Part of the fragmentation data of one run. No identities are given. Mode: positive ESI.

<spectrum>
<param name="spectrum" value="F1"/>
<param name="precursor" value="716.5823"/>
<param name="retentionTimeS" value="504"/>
<mz>116.0433 120.0158 138.0285 365.2964 366.3003 374.2594 375.2629 376.2656 392.2701 406.2864 434.2795 713.5875 714.5807 716.5815</mz>
<intensity>2 1 1 4 1 84 19 3 1 2 2 1 4 100</intensity>
</spectrum>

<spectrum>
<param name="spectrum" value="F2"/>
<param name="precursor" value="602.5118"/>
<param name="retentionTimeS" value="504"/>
<mz>98.0327 120.0146 138.0291 180.0797 277.2010 290.2338 360.2446 374.2596 375.2625 376.2657 599.3083 599.4888 599.6273 600.4648 600.5421 602.5112</mz>
<intensity>2 5 3 1 2 2 2 69 21 2 1 1 1 1 2 100</intensity>
</spectrum>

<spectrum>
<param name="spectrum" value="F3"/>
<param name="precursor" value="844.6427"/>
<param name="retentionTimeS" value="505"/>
<mz>193.0649 219.0833 224.1492 252.1120 262.1308 374.2530 376.2022 377.2223 449.3175 503.3021 576.4195 594.4151 602.3763 604.4536 605.4753 616.4003 617.3853 731.5601 844.6412</mz>
<intensity>1 2 7 1 6 2 11 2 3 8 2 1 2 4 2 5 3 2 100</intensity>
</spectrum>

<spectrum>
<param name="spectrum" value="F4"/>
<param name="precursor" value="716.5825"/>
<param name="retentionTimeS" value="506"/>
<mz>116.0436 120.0153 138.0273 246.1700 365.2956 366.3007 374.2598 375.2633 376.2673 392.2693 406.2864 434.2809 714.5922 716.5823</mz>
<intensity>2 2 2 1 4 1 88 22 4 1 2 1 4 100</intensity>
</spectrum>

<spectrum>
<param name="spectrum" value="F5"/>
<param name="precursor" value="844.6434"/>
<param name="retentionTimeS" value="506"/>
<mz>209.0600 224.1489 262.1283 326.1859 374.2649 376.2029 449.3186 489.2888 503.2979 576.4253 604.4567 616.3962 617.3938 689.5018 731.5582 841.6280 842.6608 842.7330 844.6418</mz>
<intensity>1 6 10 2 2 8 3 1 3 2 6 4 3 2 2 2 2 2 100</intensity>
</spectrum>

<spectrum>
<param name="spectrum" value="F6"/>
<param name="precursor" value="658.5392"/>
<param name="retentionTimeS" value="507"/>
<mz>98.0300 116.0441 120.0153 121.0384 123.0153 137.0337 138.0277 140.0839 163.0901 224.1476 257.0628 302.2019 303.2064 360.2432 374.2592 375.2629 376.2624 392.2597 616.3847 655.5219 655.6075 656.5283 658.5362</mz>
<intensity>3 17 2 2 5 2 2 2 2 2 1 2 2 2 100 38 3 2 2 4 3 3 11</intensity>
</spectrum>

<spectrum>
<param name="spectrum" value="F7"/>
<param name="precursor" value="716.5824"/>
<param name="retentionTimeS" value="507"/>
<mz>116.0436 120.0146 138.0292 365.2941 366.2973 374.2596 375.2627 376.2655 392.2720 406.2870 434.2829 601.5146 714.5857 716.5821</mz>
<intensity>3 2 2 4 1 88 21 3 1 2 2 1 4 100</intensity>
</spectrum>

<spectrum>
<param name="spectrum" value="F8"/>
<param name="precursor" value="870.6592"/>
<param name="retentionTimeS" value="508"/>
<mz>90.9464 197.0585 224.1478 239.0768 251.1172 262.1280 351.1658 366.1799 376.2041 475.3384 503.3079 504.3088 516.4015 533.2584 534.2580 535.2562 591.2608 592.2692 593.2748 594.2776 595.2908 596.2969 597.3114 603.4379 616.3937 617.4161 630.4721 631.4721 715.5195 757.5717 758.5810 759.5833 867.6888 870.6559</mz>
<intensity>1 1 5 1 1 9 1 3 3 2 4 2 2 12 5 1 2 12 28 9 2 2 2 1 7 1 3 2 1 1 3 1 1 100</intensity>
</spectrum>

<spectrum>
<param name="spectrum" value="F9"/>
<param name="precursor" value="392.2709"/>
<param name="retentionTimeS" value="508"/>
<mz>123.0152 134.0706 158.9419 167.0451 207.0822 235.1104 248.1816 290.2335 291.2391 319.1668 323.2589 333.1973 335.1363 335.1750 390.2487 392.2714</mz>
<intensity>14 47 15 19 16 22 85 87 18 18 19 15 18 19 15 100</intensity>
</spectrum>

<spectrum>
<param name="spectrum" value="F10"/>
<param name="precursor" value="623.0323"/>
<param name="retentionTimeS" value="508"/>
<mz>225.0555 239.0720 269.9242 287.9366 289.9287 290.9164 291.9236 311.9356 331.9438 351.9530 352.1640 352.9340 353.9484 373.9582 374.2549 393.9644 395.9600 413.9732 415.9699 455.9806 457.9833 475.9902 476.9920 477.9843 479.0006 540.0032 541.0043 558.0161 559.0216 620.3856 620.4490 621.3862 623.0325</mz>
<intensity>4 5 5 6 7 4 5 4 16 5 5 4 6 5 6 19 5 14 12 19 6 20 4 37 5 100 9 32 4 16 5 11 79</intensity>
</spectrum>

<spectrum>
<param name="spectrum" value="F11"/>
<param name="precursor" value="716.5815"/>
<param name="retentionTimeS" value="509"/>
<mz>116.0438 120.0153 138.0284 365.2956 366.2981 374.2593 375.2627 376.2671 392.2697 406.2859 434.2811 714.5723 716.5814</mz>
<intensity>2 2 2 4 1 86 22 2 2 2 2 4 100</intensity>
</spectrum>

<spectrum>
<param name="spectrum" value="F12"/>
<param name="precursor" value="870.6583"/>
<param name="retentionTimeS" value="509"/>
<mz>224.1477 239.0730 262.1297 263.1327 264.1497 366.1826 376.2037 475.3344 479.2754 480.2740 503.3088 504.3171 516.4093 533.2507 534.2585 591.2556 592.2686 593.2750 594.2786 595.2856 596.2893 597.3115 602.4385 616.3950 617.3890 630.4746 631.4852 715.5258 757.5691 758.5740 867.2897 868.6652 870.6561</mz>
<intensity>3 1 10 1 1 1 4 1 1 1 3 2 1 14 4 2 12 30 10 2 3 3 2 5 2 2 2 3 2 1 1 1 100</intensity>
</spectrum>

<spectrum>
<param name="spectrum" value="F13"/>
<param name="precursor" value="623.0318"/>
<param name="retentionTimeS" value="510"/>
<mz>181.0628 204.9571 289.9322 290.9119 331.9447 351.9554 352.1650 374.2620 393.9637 413.9676 415.9705 455.9819 457.9767 475.9927 477.9840 540.0040 541.0074 558.0150 620.3895 621.4016 623.0311</mz>
<intensity>5 4 4 6 8 11 7 4 14 12 10 10 7 16 26 90 8 33 12 9 100</intensity>
</spectrum>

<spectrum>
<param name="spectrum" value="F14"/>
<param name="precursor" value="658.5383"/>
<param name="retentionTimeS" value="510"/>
<mz>98.0316 116.0441 120.0159 123.0141 138.0291 211.0741 312.1677 312.2890 336.2013 337.2025 354.2813 365.1822 374.2596 375.2596 392.2657 655.5267 655.6038 655.6564 656.5334 656.5647 658.5448</mz>
<intensity>2 10 3 2 3 2 2 2 5 2 2 2 100 24 4 4 5 4 3 4 12</intensity>
</spectrum>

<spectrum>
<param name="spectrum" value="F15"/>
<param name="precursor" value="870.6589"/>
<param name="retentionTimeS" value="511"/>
<mz>123.0153 224.1491 239.0740 246.1295 262.1283 295.1415 366.1817 376.1985 377.2027 377.2366 474.2830 479.2780 503.3083 504.3050 516.3984 517.3960 533.2543 534.2554 535.2222 535.2601 591.2548 592.2700 593.2735 594.2771 595.2836 597.2946 602.4414 616.3924 617.3936 630.4681 631.4700 633.3883 715.5243 757.5737 758.5757 870.6570</mz>
<intensity>1 2 2 1 6 1 2 5 1 2 1 3 3 1 2 1 12 6 1 1 1 9 33 12 2 2 1 3 2 5 2 2 2 3 2 100</intensity>
</spectrum>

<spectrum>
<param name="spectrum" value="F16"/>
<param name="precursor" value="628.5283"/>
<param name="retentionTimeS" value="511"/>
<mz>123.0170 137.0354 153.0307 167.0469 180.0771 193.0641 195.0811 239.0730 249.1269 255.1107 267.1066 283.2515 290.2355 299.0590 355.0587 366.1843 374.2589 375.2612 390.2538 400.2739 403.3057 479.2703 625.3157 625.3918 625.5258 625.6458 626.4006 626.5179 626.6074 628.5281</mz>
<intensity>2 1 1 4 1 2 1 2 1 1 3 1 2 1 2 2 41 11 4 1 1 2 1 1 4 1 2 5 2 100</intensity>
</spectrum>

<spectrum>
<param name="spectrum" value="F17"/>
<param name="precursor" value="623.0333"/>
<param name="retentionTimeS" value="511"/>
<mz>247.9180 269.9264 289.9291 290.9138 331.9450 351.9505 352.1602 374.2592 393.9625 413.9696 415.9679 455.9830 457.9780 475.9887 477.9872 478.9865 540.0023 541.0059 558.0129 620.3841 621.3900 623.0300</mz>
<intensity>4 7 5 4 9 5 4 13 16 10 13 16 6 20 41 6 80 11 25 13 6 100</intensity>
</spectrum>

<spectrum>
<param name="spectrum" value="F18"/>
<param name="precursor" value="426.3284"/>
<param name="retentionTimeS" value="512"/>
<mz>177.0712 179.0472 181.0637 183.0415 193.0668 195.0826 209.0603 235.1151 255.1065 338.1555 367.2264 423.2055 424.2348 426.3266</mz>
<intensity>8 6 12 7 6 7 7 7 5 6 10 6 9 100</intensity>
</spectrum>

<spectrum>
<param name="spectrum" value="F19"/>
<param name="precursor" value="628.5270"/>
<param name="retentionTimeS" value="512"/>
<mz>111.0534 120.0174 123.0143 124.9941 163.0503 167.0477 195.0798 197.0606 223.0479 224.1455 239.0741 248.1900 250.2369 255.1100 277.2050 290.2297 323.1339 334.2293 335.2303 351.1728 355.0654 366.1758 374.2595 375.2044 375.2626 376.2668 390.2559 625.2996 625.4083 625.5361 626.2979 626.4066 626.5167 626.5620 628.5273</mz>
<intensity>1 2 1 2 1 1 1 1 1 1 2 1 1 1 1 1 1 2 1 1 1 1 61 1 13 2 2 1 2 2 2 1 2 2 100</intensity>
</spectrum>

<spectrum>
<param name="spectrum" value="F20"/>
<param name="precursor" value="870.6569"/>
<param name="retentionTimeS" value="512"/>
<mz>156.1145 178.1012 224.1465 239.0739 262.1275 366.1822 367.1857 374.2579 376.2025 475.3423 479.2789 503.3098 516.3945 533.2536 534.2513 561.2451 592.2064 592.2689 593.2739 594.2784 595.2791 596.2964 597.3037 616.3884 617.3913 630.4705 631.4673 715.5303 757.5763 758.5767 868.6290 870.6589</mz>
<intensity>1 1 3 2 8 2 1 1 5 1 1 5 1 7 3 1 1 7 22 8 2 1 3 5 2 6 2 2 2 2 1 100</intensity>
</spectrum>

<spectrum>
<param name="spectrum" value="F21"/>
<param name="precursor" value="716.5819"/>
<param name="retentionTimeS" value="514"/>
<mz>116.0445 120.0166 138.0278 365.2954 366.2971 374.2592 375.2631 376.2669 392.2738 406.2851 434.2836 714.5679 716.5814</mz>
<intensity>2 2 2 4 1 93 23 4 1 2 1 3 100</intensity>
</spectrum>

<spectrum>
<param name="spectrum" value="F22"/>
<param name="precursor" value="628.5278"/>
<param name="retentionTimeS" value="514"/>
<mz>120.0165 124.9956 138.0277 167.0452 248.1798 250.2360 277.2002 290.2303 309.1230 355.0625 357.0623 359.0233 374.2594 375.2628 376.2643 390.2563 395.1995 403.3143 625.3041 625.3877 625.5377 626.4010 626.5010 626.5479 628.5280</mz>
<intensity>1 2 1 2 1 1 1 1 1 1 1 1 57 10 2 2 1 1 1 1 1 1 1 1 100</intensity>
</spectrum>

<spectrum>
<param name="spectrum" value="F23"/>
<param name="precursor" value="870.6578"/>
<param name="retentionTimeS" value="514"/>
<mz>123.0162 224.1454 239.0756 246.1329 262.1271 263.1329 324.1866 361.2588 366.1792 376.2033 377.2085 475.3382 479.2722 503.3048 504.3140 516.3976 517.4071 533.2528 534.2643 592.2681 593.2759 594.2771 596.3021 597.3151 616.3937 617.3967 618.4055 630.4689 631.4826 634.4019 715.5110 716.5320 757.5771 758.5726 870.6572</mz>
<intensity>1 3 2 1 7 1 1 1 2 5 2 1 1 5 2 2 1 2 1 3 11 6 2 2 4 2 1 3 1 1 1 1 2 2 100</intensity>
</spectrum>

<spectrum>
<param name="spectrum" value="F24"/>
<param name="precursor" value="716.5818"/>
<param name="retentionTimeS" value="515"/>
<mz>116.0436 120.0156 138.0289 365.2956 374.2593 375.2627 376.2685 392.2694 406.2874 434.2820 714.5695 716.5817</mz>
<intensity>2 1 1 4 83 22 3 1 3 1 2 100</intensity>
</spectrum>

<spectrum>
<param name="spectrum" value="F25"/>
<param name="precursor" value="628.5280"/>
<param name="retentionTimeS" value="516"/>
<mz>98.0301 120.0153 124.9952 138.0279 167.0465 181.0621 248.1843 250.2425 290.2336 291.2372 334.2265 374.2594 375.2638 376.2651 390.2586 625.2914 625.3871 625.5309 625.6450 626.3987 626.5164 628.5283</mz>
<intensity>1 2 1 1 1 1 1 1 2 1 1 53 14 2 1 1 1 1 1 1 1 100</intensity>
</spectrum>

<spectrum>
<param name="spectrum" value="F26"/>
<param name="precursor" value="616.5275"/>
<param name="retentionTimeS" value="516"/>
<mz>120.0154 138.0281 179.0501 195.0874 197.0607 209.0599 223.0807 248.1821 253.1288 290.2322 329.1614 351.9508 352.1700 360.2380 361.2500 374.2589 375.2630 386.2627 391.3165 393.9594 405.2175 413.9693 455.9809 475.9858 477.9850 479.2820 540.0042 558.0179 613.2832 613.4837 614.5074 616.5277</mz>
<intensity>5 1 1 1 2 1 1 1 1 1 1 1 1 1 1 70 17 2 1 2 1 1 1 2 2 1 7 2 1 1 8 100</intensity>
</spectrum>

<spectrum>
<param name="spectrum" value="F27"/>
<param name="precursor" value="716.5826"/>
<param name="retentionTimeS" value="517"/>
<mz>116.0445 120.0162 138.0285 365.2944 374.2594 375.2629 376.2664 392.2726 406.2888 434.2813 714.5692 716.5822</mz>
<intensity>2 2 2 5 96 24 3 1 3 1 3 100</intensity>
</spectrum>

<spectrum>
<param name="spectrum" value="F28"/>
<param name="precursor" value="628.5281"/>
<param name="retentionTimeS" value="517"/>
<mz>120.0154 124.9963 138.0290 167.0460 248.1858 290.2344 334.2257 374.2596 375.2632 376.2623 390.2581 626.5411 628.5277</mz>
<intensity>2 1 1 2 1 2 1 56 14 1 1 1 100</intensity>
</spectrum>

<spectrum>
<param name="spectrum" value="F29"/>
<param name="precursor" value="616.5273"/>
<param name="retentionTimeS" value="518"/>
<mz>120.0147 138.0284 181.0613 221.0966 239.0759 248.1793 290.2382 295.1422 329.1671 331.9438 360.2490 367.1577 374.2587 375.2634 376.2654 386.2520 393.9639 413.9685 455.9822 465.2482 475.9847 477.9851 479.2299 540.0000 558.0232 613.2851 613.5534 614.5089 616.5272</mz>
<intensity>4 1 1 1 1 1 1 1 1 1 2 1 71 18 3 1 2 1 1 1 1 1 1 4 1 1 1 4 100</intensity>
</spectrum>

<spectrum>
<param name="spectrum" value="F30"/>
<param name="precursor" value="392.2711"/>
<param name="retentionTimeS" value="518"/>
<mz>134.0717 167.0474 179.0490 248.1864 290.2314 335.1726 390.2982 392.2710</mz>
<intensity>21 30 13 54 82 16 16 100</intensity>
</spectrum>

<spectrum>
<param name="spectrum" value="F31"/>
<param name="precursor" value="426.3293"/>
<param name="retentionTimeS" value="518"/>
<mz>123.0157 165.0274 181.0627 193.0654 197.0586 235.1167 237.0925 253.0963 277.1278 367.2167 423.2778 426.3287</mz>
<intensity>7 7 5 7 6 7 20 5 9 9 6 100</intensity>
</spectrum>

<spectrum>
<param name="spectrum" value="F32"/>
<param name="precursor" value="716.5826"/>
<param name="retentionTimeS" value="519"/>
<mz>116.0439 120.0160 138.0280 365.2964 366.2995 374.2598 375.2633 376.2679 392.2719 406.2856 434.2792 714.5681 716.5821</mz>
<intensity>2 2 2 3 1 96 25 4 2 3 1 3 100</intensity>
</spectrum>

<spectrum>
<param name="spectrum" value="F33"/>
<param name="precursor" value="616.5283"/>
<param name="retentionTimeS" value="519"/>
<mz>120.0144 123.0171 139.0518 197.0601 239.0755 248.1795 250.2392 290.2346 374.2598 375.2635 376.2638 391.3180 393.9623 413.9612 475.9877 477.9873 540.0087 613.4662 614.5158 616.5284</mz>
<intensity>3 1 1 1 1 1 1 2 67 17 2 1 1 1 1 2 3 1 2 100</intensity>
</spectrum>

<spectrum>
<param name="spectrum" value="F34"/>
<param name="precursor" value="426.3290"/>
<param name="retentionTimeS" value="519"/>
<mz>123.0508 147.0957 177.0672 179.0463 181.0639 197.0591 209.0572 235.1114 237.0958 367.2131 379.2984 426.3271</mz>
<intensity>6 6 6 9 9 9 5 14 10 12 6 100</intensity>
</spectrum>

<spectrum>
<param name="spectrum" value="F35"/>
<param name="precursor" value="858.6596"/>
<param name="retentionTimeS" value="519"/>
<mz>197.0613 224.1460 262.1278 374.2578 376.2010 377.2025 503.3059 504.3105 504.4039 582.2898 583.2897 602.3723 616.3867 616.5225 617.3826 618.4731 619.4596 629.5317 745.5627 856.6402 858.6602</mz>
<intensity>3 2 12 2 4 2 5 2 3 2 7 2 4 2 3 6 2 2 5 16 100</intensity>
</spectrum>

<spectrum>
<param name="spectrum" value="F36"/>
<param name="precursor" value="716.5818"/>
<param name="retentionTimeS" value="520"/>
<mz>116.0444 120.0152 138.0283 365.2946 366.2990 374.2596 375.2626 376.2656 392.2686 406.2885 407.2914 714.5644 716.5820</mz>
<intensity>2 2 2 5 1 100 22 3 1 2 1 2 97</intensity>
</spectrum>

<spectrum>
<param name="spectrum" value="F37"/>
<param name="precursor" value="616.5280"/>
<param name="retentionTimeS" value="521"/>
<mz>120.0156 137.0322 138.0280 162.0681 235.1186 239.0708 248.1875 277.2020 290.2350 374.2594 375.2620 376.2639 455.9922 475.9877 477.9901 540.0048 558.0281 613.4955 614.5231 616.5275</mz>
<intensity>3 1 1 1 1 1 1 1 2 60 14 1 1 1 1 2 1 1 2 100</intensity>
</spectrum>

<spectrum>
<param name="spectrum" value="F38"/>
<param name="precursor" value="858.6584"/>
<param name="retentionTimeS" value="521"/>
<mz>181.0602 224.1472 262.1302 263.1317 374.2591 376.2022 463.3304 503.3040 504.3007 504.3956 582.2756 583.2964 584.2898 591.4444 616.3978 617.3969 618.4639 619.4578 628.5275 745.5791 746.5782 856.6441 858.6588</mz>
<intensity>1 3 8 2 1 2 2 5 1 1 3 2 2 1 5 3 4 1 2 2 2 9 100</intensity>
</spectrum>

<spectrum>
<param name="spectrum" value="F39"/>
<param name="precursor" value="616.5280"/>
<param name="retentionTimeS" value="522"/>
<mz>120.0152 138.0281 248.1848 290.2364 331.9458 374.2593 375.2616 376.2621 393.9611 455.9849 477.9869 540.0062 558.0165 613.4793 616.5268</mz>
<intensity>4 1 1 2 1 77 21 3 1 1 2 3 1 1 100</intensity>
</spectrum>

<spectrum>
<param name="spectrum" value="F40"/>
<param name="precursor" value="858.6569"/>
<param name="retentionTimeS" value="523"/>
<mz>101.0440 224.1496 262.1297 324.1683 374.2591 376.2050 377.2000 377.2292 409.1746 463.3357 503.3090 504.3061 504.3932 582.2723 583.2827 590.4427 616.3950 617.4000 618.4651 619.4689 628.5286 629.5297 703.5197 745.5651 746.5856 855.6938 856.6430 858.6580</mz>
<intensity>1 2 5 1 3 8 1 1 1 1 4 1 2 2 3 2 6 3 2 1 2 2 1 3 2 1 7 100</intensity>
</spectrum>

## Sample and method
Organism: Moorena bouillonii
Acquired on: impact HD
Study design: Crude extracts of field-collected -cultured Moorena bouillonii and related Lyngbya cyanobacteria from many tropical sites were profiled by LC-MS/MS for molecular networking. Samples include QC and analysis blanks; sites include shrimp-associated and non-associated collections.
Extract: dichloromethane-methanol (2:1)
Shrimp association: shrimp
Material: cyanobacterial biomass
Latitude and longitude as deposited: 10.57 N, 72.63 E
Setting: Lakshadweep Islands
Data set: Moorena bouillonii extracts
Keywords: Cyanobacterium, Moorena bouillonii
Repository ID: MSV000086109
